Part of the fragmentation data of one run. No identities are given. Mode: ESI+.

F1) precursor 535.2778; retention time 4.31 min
[307.118, 68]; [313.205, 64]; [331.220, 74]; [363.170, 86]; [385.153, 54]; [392.350, 48]; [419.238, 122]; [441.217, 240]; [442.213, 70]; [496.297, 159]; [497.280, 1000]; [498.283, 163]; [515.280, 36]; [519.254, 44]

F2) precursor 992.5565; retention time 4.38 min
[496.299, 113]; [519.263, 1000]; [520.265, 335]; [521.266, 55]; [642.356, 47]

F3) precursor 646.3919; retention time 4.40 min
[150.123, 149]; [441.214, 148]; [497.279, 1000]; [498.283, 297]; [516.292, 55]; [519.257, 164]; [643.330, 58]

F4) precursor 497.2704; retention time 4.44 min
[128.139, 139]; [129.030, 154]; [156.137, 128]; [172.118, 206]; [269.118, 128]; [285.030, 142]; [325.188, 101]; [338.235, 133]; [352.105, 319]; [354.110, 200]; [367.322, 116]; [368.360, 154]; [441.214, 1000]; [442.220, 301]; [455.116, 101]; [455.282, 90]; [457.123, 125]; [494.271, 226]; [495.333, 90]

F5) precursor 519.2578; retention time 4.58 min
[402.837, 62]; [414.214, 52]; [479.268, 1000]; [480.276, 335]; [517.348, 57]; [519.263, 423]

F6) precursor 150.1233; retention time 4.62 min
[134.092, 117]; [135.102, 618]; [136.100, 61]; [150.127, 1000]

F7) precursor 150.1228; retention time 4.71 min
[134.092, 54]; [135.101, 440]; [136.104, 47]; [150.125, 1000]

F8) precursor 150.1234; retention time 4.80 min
[120.078, 35]; [134.092, 74]; [135.101, 432]; [136.103, 61]; [150.125, 1000]

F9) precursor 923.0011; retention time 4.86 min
[236.965, 233]; [247.935, 201]; [321.936, 224]; [329.247, 945]; [330.245, 315]; [339.939, 169]; [361.940, 119]; [403.955, 142]; [433.936, 320]; [453.948, 196]; [543.969, 132]; [545.954, 260]; [563.976, 160]; [565.301, 196]; [565.960, 763]; [566.950, 215]; [675.985, 142]; [677.973, 594]; [679.960, 119]; [789.990, 1000]; [790.989, 329]; [912.688, 187]

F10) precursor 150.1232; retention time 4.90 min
[120.077, 30]; [134.094, 105]; [135.102, 567]; [136.103, 55]; [150.126, 1000]

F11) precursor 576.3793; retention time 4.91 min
[150.124, 7]; [308.685, 7]; [450.818, 6]; [533.383, 6]; [535.314, 12]; [536.310, 12]; [537.317, 11]; [538.302, 6]; [539.416, 12]; [573.490, 9]; [574.567, 7]; [576.384, 1000]

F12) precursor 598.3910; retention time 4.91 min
[188.101, 38]; [311.296, 48]; [312.324, 43]; [329.241, 69]; [340.349, 51]; [353.090, 30]; [382.826, 40]; [544.258, 37]; [555.458, 59]; [557.443, 42]; [558.235, 40]; [595.352, 37]; [596.348, 50]; [596.493, 41]; [596.611, 114]; [598.397, 1000]

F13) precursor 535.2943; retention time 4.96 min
[495.296, 1000]; [496.303, 256]; [532.359, 263]; [532.860, 161]; [533.363, 70]

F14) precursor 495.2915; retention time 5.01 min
[331.902, 305]; [382.823, 295]; [427.297, 524]; [451.303, 1000]; [452.336, 276]; [453.308, 457]; [455.319, 419]; [456.306, 428]; [491.302, 295]; [492.428, 457]; [493.360, 514]

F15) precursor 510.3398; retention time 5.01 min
[337.101, 604]; [413.273, 979]; [442.329, 521]; [467.345, 667]; [484.314, 1000]; [508.326, 604]; [508.458, 833]

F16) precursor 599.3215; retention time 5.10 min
[138.121, 13]; [313.331, 7]; [328.171, 10]; [348.212, 11]; [555.436, 7]; [561.411, 7]; [595.482, 6]; [596.586, 11]; [596.880, 9]; [597.532, 14]; [599.327, 1000]

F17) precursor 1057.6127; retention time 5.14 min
[481.289, 103]; [533.427, 42]; [563.495, 75]; [599.323, 165]; [600.340, 53]; [601.344, 1000]; [602.344, 409]; [603.343, 129]

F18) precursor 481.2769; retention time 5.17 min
[240.920, 29]; [436.326, 14]; [437.314, 14]; [438.302, 35]; [439.298, 42]; [440.311, 53]; [441.311, 77]; [442.304, 31]; [443.324, 15]; [457.302, 21]; [479.362, 28]; [481.284, 1000]

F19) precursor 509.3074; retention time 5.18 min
[140.142, 190]; [337.097, 253]; [441.359, 213]; [465.321, 1000]; [469.365, 140]; [470.362, 145]; [483.323, 154]; [507.366, 471]

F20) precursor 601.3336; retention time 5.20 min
[142.158, 99]; [150.124, 89]; [328.163, 1000]; [329.172, 281]; [505.275, 195]; [506.286, 99]; [526.542, 68]; [561.419, 127]; [563.429, 81]; [598.419, 175]; [598.863, 78]; [599.326, 570]

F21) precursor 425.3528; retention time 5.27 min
[240.918, 1000]; [342.840, 766]; [423.325, 678]

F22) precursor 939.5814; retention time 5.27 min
[219.173, 391]; [259.169, 388]; [260.185, 71]; [334.854, 155]; [485.317, 105]; [578.087, 113]; [631.414, 100]; [637.404, 147]; [659.389, 223]; [661.414, 171]; [662.404, 202]; [935.582, 454]; [936.566, 207]; [937.577, 1000]

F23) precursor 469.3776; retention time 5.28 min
[158.962, 402]; [313.188, 287]; [409.320, 287]; [427.314, 524]; [429.319, 393]; [449.323, 213]; [451.339, 254]; [452.372, 254]; [453.384, 229]; [466.365, 524]; [466.529, 943]; [467.370, 1000]; [467.537, 828]

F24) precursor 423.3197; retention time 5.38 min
[174.129, 543]; [240.918, 543]; [342.851, 400]; [357.279, 686]; [360.860, 414]; [363.178, 472]; [407.292, 1000]; [408.301, 557]; [419.334, 443]; [421.230, 614]; [421.339, 371]

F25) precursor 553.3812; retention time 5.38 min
[298.352, 30]; [550.632, 1000]; [551.635, 404]

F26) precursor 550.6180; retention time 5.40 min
[296.332, 123]; [298.350, 1000]; [299.349, 192]; [380.076, 129]; [503.311, 97]; [511.387, 101]; [548.367, 148]

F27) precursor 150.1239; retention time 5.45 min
[121.082, 17]; [134.093, 81]; [135.101, 545]; [136.104, 82]; [150.126, 1000]

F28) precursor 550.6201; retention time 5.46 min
[270.276, 141]; [296.332, 130]; [298.348, 1000]; [299.347, 167]; [311.291, 190]; [379.218, 164]; [516.013, 160]; [547.433, 115]; [548.402, 115]

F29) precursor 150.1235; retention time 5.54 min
[120.076, 20]; [134.092, 123]; [135.100, 492]; [136.103, 77]; [150.125, 1000]

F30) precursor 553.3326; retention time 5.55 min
[298.347, 30]; [441.215, 202]; [442.220, 39]; [497.279, 1000]; [498.284, 396]; [499.280, 50]; [550.629, 513]; [551.632, 270]

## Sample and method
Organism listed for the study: Multiple
Acquired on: micrOTOF-Q II
Preparation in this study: Ethyl acetate extracts of isolate cultures; LC-MS on micrOTOF-Q II.
Strain: isolate 208
Treatment: root exudate added
Extract: ethyl acetate
